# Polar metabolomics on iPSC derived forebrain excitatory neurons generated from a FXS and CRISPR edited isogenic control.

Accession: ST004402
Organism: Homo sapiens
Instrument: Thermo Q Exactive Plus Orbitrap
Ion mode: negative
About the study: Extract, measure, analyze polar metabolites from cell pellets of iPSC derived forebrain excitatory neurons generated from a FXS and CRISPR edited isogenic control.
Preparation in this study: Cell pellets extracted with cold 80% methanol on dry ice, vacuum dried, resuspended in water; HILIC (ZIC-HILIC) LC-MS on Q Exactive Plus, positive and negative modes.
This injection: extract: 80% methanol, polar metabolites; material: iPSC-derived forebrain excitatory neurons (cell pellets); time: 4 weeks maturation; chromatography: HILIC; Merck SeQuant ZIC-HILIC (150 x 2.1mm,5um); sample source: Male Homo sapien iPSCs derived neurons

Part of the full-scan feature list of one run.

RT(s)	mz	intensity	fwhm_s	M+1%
198	415.024	3.2e4	10	-
198	375.031	5.4e4	16	23
198	355.055	4.1e4	17	-
199	106.980	1.2e5	113	-
199	128.925	1.1e5	7	-
199	128.885	1.1e5	10	-
199	84.917	5.2e4	6	-
199	357.062	4.7e4	16	-
199	295.119	3.2e4	6	-
199	307.166	3.1e4	4	-
200	176.046	2.0e5	152	-
200	188.093	1.8e5	111	-
200	227.105	1.6e5	6	-
200	176.057	1.6e5	111	-
200	177.041	1.4e5	126	-
200	97.003	1.4e5	13	-
200	136.014	1.3e5	23	-
200	100.998	1.2e5	20	-
200	146.046	1.2e5	62	-
200	84.019	1.1e5	13	-
200	149.054	1.1e5	113	-
200	100.003	1.0e5	46	-
200	253.084	1.0e5	68	-
200	180.077	1.0e5	6	-
200	178.073	9.4e4	64	-
200	72.942	9.4e4	12	-
200	122.024	9.2e4	64	-
200	148.070	7.3e4	7	-
200	121.003	7.1e4	12	-
200	256.876	6.5e4	7	-
200	192.077	6.0e4	7	-
200	225.078	5.7e4	4	-
200	245.079	5.7e4	4	-
200	271.132	5.7e4	4	-
200	245.116	5.6e4	7	-
200	124.059	5.2e4	10	-
200	125.054	4.8e4	9	-
200	292.132	4.4e4	4	-
200	229.092	4.3e4	7	-
202	147.030	2.1e5	103	-
202	94.040	1.5e5	14	-
202	119.035	1.4e5	13	-
202	72.992	1.2e5	26	-
202	108.032	1.2e5	100	-
202	126.980	1.2e5	12	-
202	217.073	1.2e5	62	-
202	149.035	1.1e5	101	-
202	106.036	9.9e4	20	-
202	123.030	9.8e4	19	-
202	70.945	9.3e4	12	-
202	126.944	8.7e4	6	-
202	174.041	8.4e4	48	-
202	128.979	8.4e4	12	-
202	139.014	7.6e4	10	-
202	126.030	7.3e4	10	-
202	126.950	7.1e4	6	-
202	123.038	7.0e4	7	-
202	99.055	6.9e4	13	-
202	352.042	6.7e4	20	-
202	124.039	5.7e4	16	-
202	190.081	5.5e4	10	-
202	174.086	4.8e4	6	-
202	133.991	4.8e4	6	-
202	254.069	3.3e4	4	-
202	248.116	3.4e4	7	-
203	164.071	1.9e5	48	-
203	82.942	1.2e5	10	-
203	139.061	9.0e4	14	-
203	152.985	8.6e4	7	-
203	246.100	8.0e4	28	-
203	239.068	7.4e4	26	-
203	155.045	6.2e4	42	-
203	97.065	6.1e4	6	-
203	243.063	4.1e4	4	-
203	238.093	3.8e4	4	-
203	298.106	3.8e4	9	-
203	247.083	3.8e4	4	-
203	268.132	3.6e4	4	-
203	267.136	3.6e4	4	-
203	244.095	3.4e4	4	-
205	122.975	1.2e5	136	-
206	99.007	1.4e5	26	-
206	238.109	1.3e5	78	-
206	180.041	6.8e4	54	-
206	245.079	6.1e4	4	-
206	271.095	5.9e4	41	-
206	234.100	5.8e4	14	-
206	225.053	4.3e4	4	-
206	241.108	4.0e4	4	-
206	262.085	4.0e4	7	-
206	260.115	3.8e4	7	-
206	295.131	3.7e4	7	-
206	270.100	3.5e4	4	-
208	107.037	1.8e5	7	-
208	119.043	1.2e5	72	-
208	197.057	8.9e4	36	-
208	96.968	4.4e4	6	-
208	240.143	3.1e4	45	-
209	106.044	8.8e4	6	-
209	111.044	7.0e4	46	-
209	208.062	5.6e4	20	-
209	174.030	5.2e4	32	-
209	173.065	5.0e4	14	-
211	115.002	9.0e4	55	-
211	126.030	8.9e4	25	-
211	192.088	6.7e4	14	-
211	175.025	5.9e4	64	-
211	188.046	5.5e4	16	-
211	221.068	5.1e4	4	-
211	154.025	4.8e4	6	-
211	236.078	4.1e4	4	-
211	223.083	3.9e4	4	-
211	170.081	3.8e4	6	-
211	231.052	3.0e4	6	-
212	167.107	4.5e4	6	-
213	92.013	6.7e4	22	-
213	220.101	3.4e4	14	-
215	71.012	6.9e4	28	-
215	95.979	4.9e4	30	-
215	122.966	4.8e4	13	-
215	190.081	4.6e4	13	-
215	103.029	4.5e4	12	-
215	185.154	3.8e4	6	-
216	117.055	1.0e5	25	-
216	215.057	8.0e4	94	-
216	94.037	5.3e4	16	-
216	124.039	4.9e4	26	-
216	151.039	4.7e4	23	-
216	127.075	4.2e4	6	-
218	217.109	4.2e4	6	-
218	107.031	3.8e4	9	-
218	171.030	3.7e4	10	-
218	188.939	3.4e4	6	-
219	106.044	9.8e4	10	-
219	185.111	9.0e4	324	-
219	141.029	7.2e4	20	-
219	120.032	7.0e4	22	-
219	127.014	5.7e4	10	-
219	179.093	5.5e4	16	-
219	124.059	5.3e4	17	-
219	211.081	4.6e4	7	-
219	106.005	4.1e4	9	-
219	188.065	3.5e4	6	-
219	222.099	3.0e4	6	-
221	224.057	6.1e4	12	-
221	134.894	5.7e4	13	-
221	125.071	5.4e4	10	-
221	168.077	4.8e4	7	-
222	72.008	6.1e4	22	-
222	136.998	5.2e4	23	-
222	155.107	4.3e4	10	-
222	125.054	3.6e4	6	-
224	205.092	4.2e4	19	-
225	129.018	1.0e5	156	-
225	148.070	7.0e4	41	-
225	93.019	6.3e4	32	-
225	110.071	6.0e4	20	-
225	167.107	5.4e4	20	-
225	284.127	5.3e4	6	-
225	103.998	5.0e4	29	-
225	308.127	4.9e4	25	-
225	137.940	4.8e4	25	-
225	820.572	4.7e4	13	-
225	232.120	3.8e4	9	-
225	236.124	3.3e4	12	-
225	309.122	3.3e4	13	-
225	335.138	3.1e4	6	-
225	248.069	3.0e4	7	-
225	293.116	3.0e4	4	-
227	127.075	4.1e4	13	-
227	194.905	3.5e4	7	-
228	133.991	2.2e5	17	-
228	211.097	6.6e4	52	-
228	157.086	6.2e4	198	-
228	248.115	3.0e4	4	-
231	150.055	1.5e5	16	-
231	93.044	1.2e5	39	-
231	127.039	5.2e4	13	-
231	77.013	4.5e4	6	-
231	147.075	4.0e4	15	-
231	195.052	3.7e4	7	-
232	152.001	1.2e5	57	-
232	106.036	9.6e4	20	-
232	119.070	6.4e4	7	-
232	144.066	6.1e4	17	-
232	165.018	6.1e4	51	-
232	190.081	4.5e4	7	-
232	293.127	4.4e4	7	-
232	144.043	4.2e4	15	-
232	96.968	4.0e4	6	-
232	219.052	3.9e4	7	-
234	201.041	6.4e4	46	-
234	84.044	5.8e4	52	-
234	160.087	5.0e4	38	-
234	125.054	3.5e4	9	-
235	158.054	1.4e5	61	-
235	147.055	1.2e5	126	-
235	212.057	1.1e5	146	-
235	215.068	8.8e4	72	-
235	121.003	8.0e4	29	-
235	176.065	7.0e4	58	-
235	151.070	6.8e4	52	-
235	141.029	6.5e4	33	-
235	119.048	6.4e4	38	-
235	139.061	6.2e4	44	-
235	226.092	6.1e4	16	-
235	176.093	6.0e4	51	-
235	179.093	5.8e4	29	-
235	192.088	5.6e4	35	-
235	185.070	5.5e4	12	-
235	145.059	5.4e4	28	-
235	168.077	5.3e4	10	-
235	151.039	5.1e4	6	-
235	127.014	4.6e4	6	-
235	204.052	4.6e4	16	-
235	211.081	4.5e4	29	-
235	207.052	4.4e4	9	-
235	211.062	4.2e4	20	-
235	165.030	3.9e4	7	-
237	84.027	9.9e4	75	-
237	134.054	9.8e4	52	-
237	186.041	7.4e4	42	-
237	214.092	6.2e4	26	-
237	120.032	6.0e4	17	-
237	103.029	6.0e4	16	-
237	173.065	6.0e4	7	-
237	163.050	5.6e4	14	-
237	113.023	5.3e4	9	-
237	174.086	5.2e4	22	-
237	203.076	5.1e4	10	-
237	151.014	4.1e4	6	-
237	317.127	3.3e4	4	-
237	234.063	3.1e4	4	-
237	235.083	3.1e4	6	-
238	224.104	1.6e5	25	6
238	220.101	3.5e4	15	-
240	166.050	5.8e4	20	-
241	155.070	8.0e4	13	-
241	125.071	7.2e4	29	-
241	96.044	6.3e4	80	-
241	162.041	5.3e4	16	-
241	72.008	5.1e4	7	-
241	221.067	4.7e4	7	-
241	269.080	3.5e4	9	-
241	261.111	3.0e4	4	-
242	140.045	1.6e5	81	-
242	123.030	1.0e5	70	-
242	123.066	9.3e4	52	-
242	122.024	8.5e4	130	-
242	207.088	8.0e4	116	-
242	215.105	7.5e4	51	-
242	186.041	7.5e4	16	-
242	217.084	7.3e4	52	-
242	126.030	7.0e4	39	-
242	192.077	6.8e4	17	-
242	123.038	6.7e4	17	-
242	83.032	6.6e4	42	-
242	208.062	6.3e4	28	-
242	199.098	6.3e4	114	-
242	186.067	6.0e4	28	-
242	174.030	5.9e4	17	-
242	163.069	5.7e4	45	-
242	171.030	5.5e4	41	-
242	110.071	5.4e4	25	-
242	190.081	5.0e4	12	-
242	134.059	4.8e4	23	-
242	163.025	4.0e4	9	-
242	185.065	3.5e4	6	-
242	160.014	3.3e4	6	-
244	155.045	7.5e4	22	-
244	194.056	5.1e4	16	-
244	188.046	5.1e4	17	-
245	220.101	4.0e4	4	-
247	136.990	1.1e5	17	-
247	103.998	7.0e4	57	-
247	136.998	5.3e4	13	-
247	291.112	4.7e4	6	-
248	228.932	8.7e4	84	-
248	187.081	8.6e4	75	-
248	73.016	8.3e4	75	-
248	149.071	6.7e4	55	-
248	124.039	5.3e4	22	-
248	221.068	4.1e4	6	-
248	219.052	3.4e4	7	-
248	228.100	3.2e4	7	-
249	305.127	3.9e4	7	-
250	115.014	1.4e5	51	-
250	153.030	1.2e5	127	-
250	131.043	9.9e4	52	-
250	84.019	8.9e4	29	-
250	126.019	8.6e4	172	-
250	76.987	6.2e4	20	-
250	99.055	6.0e4	20	-
250	119.048	5.9e4	10	-
250	160.087	5.6e4	10	-
250	93.027	5.5e4	29	-
250	153.066	5.5e4	52	-
250	206.068	5.4e4	39	-
250	257.079	5.3e4	19	-
250	126.055	5.0e4	22	-
250	145.059	4.9e4	17	-
250	173.065	4.6e4	12	-
250	151.039	4.1e4	9	-
250	794.556	3.9e4	6	-
250	107.039	3.9e4	6	-
251	139.014	7.5e4	97	-
251	72.008	5.8e4	15	-
253	115.039	1.4e5	41	-
254	168.041	7.5e4	33	-
254	106.036	6.6e4	10	-
254	112.003	6.0e4	30	-
254	71.012	5.7e4	9	-
254	201.041	5.3e4	46	-
254	217.109	4.7e4	7	-
254	188.065	4.4e4	23	-
254	181.072	4.2e4	7	-
254	156.030	3.8e4	6	-
254	310.142	3.7e4	4	-
254	94.037	3.7e4	10	-
254	306.111	3.3e4	4	-
256	106.044	7.5e4	9	-
256	174.086	5.1e4	6	-
256	182.056	4.1e4	9	-
256	197.046	4.0e4	7	-
256	229.092	3.7e4	6	-
256	254.079	3.3e4	4	-
256	262.095	3.1e4	4	-
258	103.039	7.5e4	23	-
258	79.956	5.2e4	19	-
260	162.959	1.3e5	100	-
260	312.011	5.1e4	86	-
260	194.905	4.3e4	7	-
261	164.001	1.0e5	16	-
261	154.086	7.4e4	145	-
261	221.104	6.2e4	26	-
261	186.067	6.1e4	26	-
261	192.077	5.4e4	12	-
261	174.086	5.3e4	13	-
261	151.014	4.9e4	13	-
261	221.068	4.8e4	7	-
261	99.055	4.4e4	6	-
261	80.915	3.9e4	16	-
261	287.126	3.5e4	7	-
263	220.101	1.9e5	22	-
263	180.041	5.9e4	62	-
263	248.973	4.3e4	4	-
264	136.998	7.1e4	19	-
264	176.093	6.4e4	29	-
264	165.018	5.8e4	33	-
264	219.052	3.8e4	6	-
264	231.108	3.3e4	4	-
266	122.966	5.8e4	72	-
266	164.057	5.2e4	29	-
267	95.974	1.6e5	13	-
267	92.976	1.0e5	9	-
267	127.014	6.8e4	12	-
267	139.006	4.8e4	6	-
267	109.051	4.3e4	9	-
267	99.055	3.8e4	6	-
269	100.003	8.1e4	84	-
269	155.001	6.8e4	12	-
269	168.041	6.3e4	20	-
269	152.082	6.2e4	16	-
269	76.987	6.1e4	9	-
269	141.020	6.1e4	16	-
269	141.030	6.0e4	33	-
269	216.052	5.8e4	32	-
269	148.070	5.6e4	6	-
269	123.038	5.6e4	20	-
269	119.048	5.1e4	25	-
269	110.071	5.0e4	10	-
269	204.052	4.6e4	9	-
269	163.025	3.7e4	7	-
270	92.013	7.4e4	23	-
270	149.071	6.8e4	25	-
270	112.003	6.3e4	6	-
270	211.062	5.7e4	12	-
270	168.077	4.8e4	17	-
270	77.013	4.7e4	7	-
270	260.079	3.3e4	4	-
271	220.059	7.8e4	19	-
271	79.956	4.0e4	10	-
273	124.039	4.9e4	29	-
273	129.045	4.7e4	6	-
273	96.976	3.2e4	7	-
274	281.099	4.7e4	16	-
276	240.085	9.9e4	15	-
276	437.214	6.1e4	12	15
276	146.081	6.1e4	14	-
276	199.081	5.2e4	27	-
276	262.067	4.8e4	17	-
276	140.071	3.6e4	6	-
276	127.075	3.4e4	6	-
276	155.107	3.3e4	6	-
277	303.081	6.6e4	19	9
277	72.008	4.7e4	13	-
277	220.107	4.6e4	15	-
277	167.107	3.6e4	9	-
279	176.065	6.4e4	23	-
279	215.105	6.3e4	33	-
